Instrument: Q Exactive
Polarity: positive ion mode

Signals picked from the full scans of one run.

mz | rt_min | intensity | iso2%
842.661 | 1.56 | 2.5e5 | -
466.176 | 1.56 | 2.4e5 | -
778.537 | 1.56 | 2.0e5 | -
811.667 | 1.56 | 1.9e5 | -
731.605 | 1.56 | 1.8e5 | -
208.170 | 1.56 | 1.7e5 | -
728.521 | 1.56 | 1.7e5 | -
392.254 | 1.56 | 1.7e5 | -
706.586 | 1.56 | 1.5e5 | -
312.326 | 1.56 | 1.3e5 | -
338.341 | 1.56 | 1.2e5 | -
714.543 | 1.56 | 1.0e5 | -
90.401 | 1.56 | 1.0e5 | -
629.195 | 1.56 | 9.0e4 | -
752.521 | 1.56 | 8.7e4 | -
78.279 | 1.56 | 8.7e4 | -
526.432 | 1.56 | 7.6e4 | -
368.315 | 1.56 | 7.4e4 | -
88.064 | 1.56 | 6.6e4 | -
178.119 | 1.56 | 5.7e4 | -
78.174 | 1.59 | 3.8e5 | -
125.000 | 1.59 | 2.9e5 | -
354.336 | 1.59 | 2.2e5 | -
78.285 | 1.59 | 1.5e5 | -
191.143 | 1.59 | 1.3e5 | -
336.326 | 1.59 | 1.1e5 | -
690.507 | 1.59 | 1.1e5 | -
682.561 | 1.59 | 9.8e4 | -
389.112 | 1.59 | 9.0e4 | -
765.525 | 1.59 | 8.5e4 | -
473.265 | 1.59 | 8.3e4 | -
438.379 | 1.59 | 8.2e4 | -
512.416 | 1.59 | 8.2e4 | -
468.389 | 1.59 | 8.1e4 | -
852.554 | 1.59 | 7.8e4 | -
387.193 | 1.61 | 1.6e5 | -
369.351 | 1.61 | 1.1e5 | -
353.324 | 1.61 | 7.1e4 | -
453.369 | 1.64 | 4.0e5 | -
399.250 | 1.64 | 3.6e5 | -
89.953 | 1.64 | 2.8e5 | -
362.759 | 1.64 | 2.4e5 | -
363.260 | 1.64 | 2.0e5 | -
415.211 | 1.64 | 1.9e5 | -
689.558 | 1.64 | 1.8e5 | -
358.367 | 1.64 | 1.6e5 | -
242.175 | 1.64 | 1.5e5 | -
89.618 | 1.64 | 1.3e5 | -
208.154 | 1.64 | 9.9e4 | -
114.091 | 1.64 | 6.1e4 | -
678.506 | 1.66 | 2.8e5 | -
280.136 | 1.66 | 2.1e5 | -
485.358 | 1.66 | 1.9e5 | -
460.203 | 1.66 | 1.7e5 | -
378.265 | 1.66 | 1.5e5 | -
717.526 | 1.66 | 1.2e5 | -
265.196 | 1.66 | 9.4e4 | -
256.227 | 1.66 | 6.6e4 | -
814.686 | 1.69 | 2.6e5 | -
84.618 | 1.69 | 1.6e5 | -
101.060 | 1.69 | 1.5e5 | -
432.238 | 1.69 | 1.4e5 | -
729.590 | 1.69 | 1.2e5 | -
193.159 | 1.69 | 1.2e5 | -
211.169 | 1.69 | 1.2e5 | -
192.138 | 1.69 | 1.1e5 | -
309.227 | 1.69 | 1.1e5 | -
84.283 | 1.69 | 1.0e5 | -
756.585 | 1.69 | 9.5e4 | -
864.575 | 1.69 | 9.4e4 | -
692.524 | 1.69 | 9.2e4 | -
227.212 | 1.69 | 8.6e4 | -
277.200 | 1.69 | 8.1e4 | -
87.398 | 1.72 | 2.1e5 | -
254.211 | 1.72 | 1.9e5 | -
163.075 | 1.72 | 1.6e5 | -
544.340 | 1.72 | 1.3e5 | -
217.107 | 1.72 | 1.3e5 | -
297.217 | 1.72 | 1.3e5 | -
231.124 | 1.72 | 6.4e4 | -
522.356 | 1.74 | 3.8e5 | -
296.131 | 1.74 | 2.7e5 | -
272.222 | 1.74 | 2.0e5 | -
238.092 | 1.74 | 1.5e5 | -
214.180 | 1.74 | 1.4e5 | -
207.159 | 1.74 | 1.2e5 | -
163.133 | 1.74 | 1.2e5 | -
397.306 | 1.74 | 1.1e5 | -
221.066 | 1.74 | 1.0e5 | -
725.558 | 1.74 | 7.2e4 | -
312.114 | 1.74 | 7.0e4 | -
496.340 | 1.77 | 4.6e5 | -
251.185 | 1.77 | 3.5e5 | -
295.211 | 1.77 | 7.5e4 | -
167.107 | 1.77 | 6.5e4 | -
324.228 | 1.77 | 6.2e4 | -
272.150 | 1.77 | 5.6e4 | -
510.356 | 1.77 | 5.6e4 | -
229.199 | 1.79 | 2.6e5 | -
393.159 | 1.79 | 1.9e5 | -
352.132 | 1.79 | 1.4e5 | -
520.334 | 1.79 | 7.8e4 | -
258.206 | 1.79 | 6.0e4 | -
546.355 | 1.79 | 5.7e4 | -
193.134 | 1.79 | 4.9e4 | -
91.054 | 1.82 | 6.9e4 | -
87.175 | 1.84 | 1.1e5 | -
476.306 | 1.84 | 8.9e4 | -
163.148 | 1.84 | 7.4e4 | -
198.185 | 1.87 | 1.8e5 | -
432.280 | 1.87 | 9.3e4 | -
733.587 | 1.87 | 6.3e4 | -
227.164 | 1.87 | 5.8e4 | -
870.693 | 1.87 | 5.8e4 | -
798.538 | 1.87 | 3.8e4 | -
180.175 | 1.89 | 1.0e5 | -
75.055 | 1.89 | 7.2e4 | -
87.735 | 1.92 | 9.8e4 | -
207.018 | 1.92 | 5.4e4 | -
344.227 | 1.94 | 9.5e4 | -
388.254 | 1.94 | 8.2e4 | -
629.548 | 1.94 | 5.5e4 | -
648.628 | 1.94 | 5.3e4 | -
149.060 | 1.94 | 5.3e4 | -
228.123 | 1.94 | 5.2e4 | -
424.363 | 1.94 | 4.8e4 | -
760.641 | 1.94 | 4.7e4 | -
702.539 | 1.97 | 7.4e4 | -
269.099 | 1.97 | 6.1e4 | -
725.557 | 1.97 | 5.4e4 | -
220.133 | 1.97 | 5.4e4 | -
816.701 | 1.97 | 5.0e4 | -
468.389 | 1.97 | 4.2e4 | -
221.170 | 1.99 | 1.1e5 | -
776.552 | 1.99 | 8.5e4 | -
175.090 | 2.02 | 4.9e4 | -
228.232 | 2.02 | 4.7e4 | -
260.185 | 2.02 | 4.3e4 | -
125.090 | 2.04 | 5.8e4 | -
972.732 | 2.04 | 5.4e4 | -
313.176 | 2.07 | 8.6e4 | -
272.185 | 2.07 | 4.9e4 | -
394.352 | 2.07 | 4.5e4 | -
281.139 | 2.07 | 4.2e4 | -
199.169 | 2.07 | 4.0e4 | -
224.128 | 2.10 | 6.5e4 | -
101.071 | 2.10 | 4.9e4 | -
231.143 | 2.10 | 4.6e4 | -
378.265 | 2.10 | 3.9e4 | -
177.074 | 2.12 | 6.6e4 | -
277.200 | 2.12 | 6.2e4 | -
93.021 | 2.12 | 5.7e4 | -
240.143 | 2.12 | 5.5e4 | -
230.211 | 2.15 | 1.5e5 | -
343.295 | 2.15 | 1.3e5 | -
367.094 | 2.15 | 8.1e4 | -
286.249 | 2.15 | 8.1e4 | -
200.165 | 2.15 | 7.3e4 | -
175.148 | 2.15 | 6.4e4 | -
246.243 | 2.15 | 6.1e4 | -
189.114 | 2.15 | 5.4e4 | -
300.289 | 2.15 | 5.1e4 | -
240.196 | 2.15 | 4.6e4 | -
162.039 | 2.15 | 4.5e4 | -
272.258 | 2.15 | 4.5e4 | -
302.243 | 2.17 | 2.4e5 | -
216.196 | 2.17 | 1.8e5 | -
243.206 | 2.17 | 1.0e5 | -
237.169 | 2.17 | 9.9e4 | -
324.228 | 2.17 | 6.7e4 | -
181.159 | 2.17 | 6.5e4 | -
813.546 | 2.17 | 5.8e4 | -
247.088 | 2.17 | 5.6e4 | -
252.188 | 2.17 | 4.7e4 | -
239.212 | 2.20 | 6.8e4 | -
193.134 | 2.20 | 5.7e4 | -
517.169 | 2.20 | 5.5e4 | -
183.102 | 2.20 | 5.3e4 | -
373.062 | 2.20 | 5.0e4 | -
225.196 | 2.22 | 1.5e5 | -
175.123 | 2.22 | 5.5e4 | -
401.247 | 2.22 | 4.6e4 | -
500.142 | 2.25 | 2.0e5 | -
230.175 | 2.25 | 2.0e5 | -
269.186 | 2.25 | 7.0e4 | -
213.051 | 2.25 | 6.0e4 | -
309.126 | 2.25 | 5.8e4 | -
257.113 | 2.25 | 5.7e4 | -
212.165 | 2.27 | 3.5e5 | -
484.147 | 2.27 | 7.4e4 | -
499.146 | 2.27 | 6.9e4 | -
371.315 | 2.27 | 6.8e4 | -
151.050 | 2.27 | 5.3e4 | -
383.217 | 2.27 | 4.9e4 | -
279.093 | 2.27 | 3.8e4 | -
251.175 | 2.30 | 3.1e5 | -
425.129 | 2.30 | 2.9e5 | -
180.102 | 2.30 | 8.6e4 | -
537.167 | 2.30 | 5.4e4 | -
142.123 | 2.30 | 4.7e4 | -
866.589 | 2.30 | 4.2e4 | -
276.071 | 2.32 | 7.0e4 | -
456.151 | 2.32 | 6.5e4 | -
148.061 | 2.32 | 6.0e4 | -
400.243 | 2.35 | 2.4e5 | -
457.147 | 2.35 | 2.2e5 | -
197.045 | 2.35 | 8.4e4 | -
467.038 | 2.35 | 5.8e4 | -
228.123 | 2.35 | 5.2e4 | -
283.175 | 2.35 | 4.4e4 | -
445.076 | 2.38 | 4.0e5 | -
239.149 | 2.38 | 4.0e5 | -
183.077 | 2.38 | 2.9e5 | -
296.233 | 2.38 | 8.6e4 | -
215.055 | 2.38 | 8.1e4 | -
196.097 | 2.38 | 7.5e4 | -
526.159 | 2.38 | 6.0e4 | -
241.191 | 2.38 | 5.9e4 | -
450.067 | 2.38 | 5.3e4 | -
483.032 | 2.38 | 4.6e4 | -
238.082 | 2.38 | 4.2e4 | -
198.149 | 2.40 | 1.4e5 | -
510.162 | 2.40 | 7.5e4 | -
139.123 | 2.40 | 6.6e4 | -
445.055 | 2.40 | 5.9e4 | -
174.113 | 2.40 | 5.2e4 | -
171.186 | 2.40 | 4.6e4 | -
223.154 | 2.40 | 3.7e4 | -
523.206 | 2.43 | 2.4e5 | -
192.160 | 2.43 | 1.9e5 | -
465.152 | 2.43 | 1.7e5 | -
302.196 | 2.43 | 1.2e5 | -
444.079 | 2.43 | 1.2e5 | -
467.058 | 2.43 | 1.1e5 | -
539.201 | 2.43 | 1.0e5 | -
522.210 | 2.43 | 7.5e4 | -
461.050 | 2.43 | 7.4e4 | -
183.149 | 2.43 | 7.1e4 | -
462.103 | 2.43 | 5.1e4 | -
481.147 | 2.43 | 5.0e4 | -
464.156 | 2.43 | 4.9e4 | -
237.160 | 2.43 | 4.6e4 | -
185.056 | 2.45 | 3.2e5 | -
254.087 | 2.45 | 2.1e5 | -
430.084 | 2.45 | 1.0e5 | -
216.160 | 2.45 | 6.6e4 | -
227.066 | 2.45 | 5.0e4 | -
143.034 | 2.48 | 6.1e4 | -
274.092 | 2.48 | 4.6e4 | -
267.170 | 2.48 | 4.5e4 | -
840.572 | 2.48 | 3.7e4 | -
163.148 | 2.48 | 3.6e4 | -
272.087 | 2.50 | 2.3e5 | -
600.241 | 2.50 | 1.1e5 | -
175.072 | 2.50 | 1.1e5 | -
243.047 | 2.50 | 7.8e4 | -
360.151 | 2.50 | 7.3e4 | -
135.102 | 2.50 | 4.2e4 | -
324.228 | 2.50 | 4.1e4 | -
271.056 | 2.50 | 4.0e4 | -
177.074 | 2.50 | 3.8e4 | -
270.108 | 2.53 | 4.6e5 | -
169.134 | 2.53 | 3.5e5 | -
198.087 | 2.53 | 2.4e5 | -
357.087 | 2.53 | 1.8e5 | -
212.149 | 2.53 | 1.5e5 | -
496.128 | 2.53 | 9.0e4 | -
543.185 | 2.53 | 7.5e4 | -
221.053 | 2.53 | 7.3e4 | -
574.105 | 2.53 | 6.7e4 | -
284.295 | 2.53 | 6.2e4 | -
556.168 | 2.53 | 5.9e4 | -
126.074 | 2.53 | 5.6e4 | -
177.112 | 2.53 | 5.5e4 | -
505.097 | 2.53 | 5.2e4 | -
313.114 | 2.53 | 5.1e4 | -
167.045 | 2.53 | 4.5e4 | -
220.133 | 2.53 | 4.2e4 | -
258.170 | 2.53 | 3.9e4 | -
114.091 | 2.55 | 2.1e5 | -
138.092 | 2.55 | 1.7e5 | -
457.076 | 2.55 | 9.2e4 | -
239.066 | 2.55 | 5.6e4 | -
286.103 | 2.55 | 4.4e4 | -
158.118 | 2.55 | 4.4e4 | -
309.126 | 2.55 | 4.2e4 | -
266.172 | 2.58 | 1.2e5 | -
95.060 | 2.58 | 4.2e4 | -
175.090 | 2.58 | 4.1e4 | -
451.124 | 2.60 | 1.1e5 | -
181.026 | 2.60 | 7.8e4 | -
545.069 | 2.63 | 1.6e5 | -
193.144 | 2.63 | 1.2e5 | -
156.138 | 2.63 | 7.0e4 | -
172.097 | 2.63 | 4.4e4 | -
113.071 | 2.63 | 3.9e4 | -
228.087 | 2.66 | 9.4e4 | -
525.143 | 2.66 | 7.5e4 | -
270.097 | 2.66 | 4.0e4 | -
222.053 | 2.66 | 4.0e4 | -
452.120 | 2.68 | 4.1e5 | -
95.024 | 2.68 | 1.3e5 | -
326.244 | 2.68 | 8.2e4 | -
544.073 | 2.68 | 3.7e4 | -
501.161 | 2.71 | 4.6e5 | -
610.176 | 2.71 | 8.9e4 | -
513.064 | 2.71 | 6.9e4 | -
256.064 | 2.71 | 6.6e4 | -
287.087 | 2.71 | 5.8e4 | -
859.601 | 2.71 | 4.9e4 | -
341.170 | 2.71 | 4.4e4 | -
524.140 | 2.73 | 3.7e5 | -
269.074 | 2.73 | 1.7e5 | -
528.099 | 2.73 | 1.7e5 | -
87.399 | 2.73 | 1.1e5 | -
119.090 | 2.73 | 7.9e4 | -
487.159 | 2.73 | 7.9e4 | -
113.035 | 2.73 | 7.4e4 | -
487.130 | 2.73 | 7.0e4 | -
303.082 | 2.73 | 5.5e4 | -
240.152 | 2.73 | 5.2e4 | -
495.131 | 2.73 | 5.0e4 | -
99.055 | 2.73 | 4.7e4 | -
740.522 | 2.73 | 4.4e4 | -
130.086 | 2.76 | 1.6e5 | -
197.129 | 2.76 | 9.4e4 | -
174.040 | 2.76 | 6.2e4 | -
168.123 | 2.78 | 4.6e5 | -
451.063 | 2.78 | 1.9e5 | -
244.081 | 2.78 | 1.8e5 | -
428.084 | 2.78 | 1.8e5 | -
506.116 | 2.78 | 1.5e5 | -
256.175 | 2.78 | 1.4e5 | -
467.119 | 2.78 | 1.2e5 | -
100.076 | 2.78 | 1.1e5 | -
523.143 | 2.78 | 1.0e5 | -
182.093 | 2.78 | 8.8e4 | -
89.060 | 2.78 | 8.4e4 | -
147.055 | 2.78 | 8.0e4 | -
286.103 | 2.78 | 6.3e4 | -
229.155 | 2.78 | 6.3e4 | -
259.042 | 2.78 | 6.1e4 | -
244.022 | 2.78 | 5.5e4 | -
254.186 | 2.78 | 5.3e4 | -
442.063 | 2.78 | 4.7e4 | -
468.115 | 2.81 | 4.6e5 | -
486.126 | 2.81 | 3.5e5 | -
223.092 | 2.81 | 2.1e5 | -
518.188 | 2.81 | 1.8e5 | -
215.066 | 2.81 | 1.3e5 | -
491.081 | 2.81 | 1.2e5 | -
436.137 | 2.81 | 1.1e5 | -
332.331 | 2.81 | 1.1e5 | -
565.166 | 2.81 | 9.7e4 | -
133.086 | 2.81 | 7.1e4 | -
228.098 | 2.81 | 6.5e4 | -
523.087 | 2.81 | 6.3e4 | -
211.144 | 2.81 | 6.3e4 | -
157.097 | 2.81 | 5.3e4 | -
202.107 | 2.81 | 5.3e4 | -
158.064 | 2.81 | 5.1e4 | -
485.129 | 2.83 | 6.8e4 | -
313.176 | 2.83 | 5.2e4 | -
202.180 | 2.86 | 1.2e5 | -
327.066 | 2.86 | 1.2e5 | -
176.056 | 2.86 | 9.8e4 | -
199.144 | 2.86 | 8.4e4 | -
207.069 | 2.86 | 8.0e4 | -
305.303 | 2.86 | 7.2e4 | -
74.060 | 2.86 | 5.7e4 | -
213.087 | 2.86 | 5.7e4 | -
142.086 | 2.86 | 5.3e4 | -
262.092 | 2.86 | 5.0e4 | -
409.113 | 2.88 | 4.3e5 | -
298.097 | 2.88 | 1.3e5 | -
541.217 | 2.88 | 9.0e4 | -
292.029 | 2.88 | 7.9e4 | -
161.044 | 2.88 | 6.8e4 | -
437.121 | 2.88 | 6.2e4 | -
143.045 | 2.88 | 6.0e4 | -
310.039 | 2.88 | 5.7e4 | -
271.111 | 2.88 | 5.4e4 | -
125.035 | 2.88 | 5.1e4 | -
193.002 | 2.88 | 5.1e4 | -
256.093 | 2.91 | 4.4e5 | -
510.124 | 2.91 | 2.2e5 | -
415.065 | 2.91 | 1.9e5 | -
443.060 | 2.91 | 1.7e5 | -
208.154 | 2.91 | 1.5e5 | -
446.095 | 2.91 | 1.3e5 | -
414.069 | 2.91 | 7.0e4 | -
506.172 | 2.91 | 6.4e4 | -
509.128 | 2.91 | 5.8e4 | -
128.071 | 2.91 | 5.6e4 | -
111.055 | 2.91 | 5.3e4 | -
258.108 | 2.91 | 5.3e4 | -
116.071 | 2.91 | 4.9e4 | -
222.061 | 2.93 | 1.5e5 | -
469.074 | 2.93 | 1.3e5 | -
255.170 | 2.93 | 1.0e5 | -
